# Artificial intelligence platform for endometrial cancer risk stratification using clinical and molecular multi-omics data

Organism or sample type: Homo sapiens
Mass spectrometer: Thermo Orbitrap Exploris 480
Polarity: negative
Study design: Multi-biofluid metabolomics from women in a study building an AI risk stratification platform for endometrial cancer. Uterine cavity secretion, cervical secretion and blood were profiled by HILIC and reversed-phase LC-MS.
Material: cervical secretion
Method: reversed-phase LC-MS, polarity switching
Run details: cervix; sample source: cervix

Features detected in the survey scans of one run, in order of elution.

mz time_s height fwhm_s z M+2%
152.035 369 7.7e5 3 - -
245.049 369 5.0e5 4 - -
329.160 369 2.3e5 4 - -
225.056 370 3.1e5 3 - -
149.061 370 2.3e5 4 - -
197.118 370 5.2e5 3 - -
197.020 370 4.8e5 5 - -
289.144 370 4.8e5 4 1 -
126.996 370 3.3e5 8 - -
554.218 370 2.8e5 3 - -
195.066 371 2.0e6 4 1 -
477.228 371 3.1e5 6 1 -
373.022 372 1.7e6 4 1 10
443.171 372 1.3e6 3 1 -
313.119 372 7.8e5 6 1 25
116.972 372 5.9e5 21 - -
263.129 372 2.2e5 3 - -
103.040 373 8.9e5 11 - -
268.068 373 5.3e5 4 - -
277.123 373 3.5e5 4 - -
159.103 373 3.2e5 5 - -
101.061 373 7.7e5 13 - -
471.115 374 1.2e6 4 1 -
477.211 374 8.3e5 3 1 -
282.252 374 5.3e5 3 - -
213.023 374 4.1e5 4 - -
347.186 374 3.2e5 5 - -
1165.574 375 5.8e5 3 2 -
339.171 375 5.1e5 3 1 -
449.218 375 3.2e5 3 1 -
776.714 375 4.7e5 4 3 -
246.981 375 2.8e5 5 - -
215.129 377 2.3e6 4 1 -
103.040 377 9.2e5 9 - -
237.111 377 4.2e5 4 - -
220.101 377 2.9e5 5 - -
266.018 377 2.5e5 6 - -
101.061 377 6.7e5 3 - -
617.322 377 4.8e5 19 - -
285.113 378 5.7e5 4 1 -
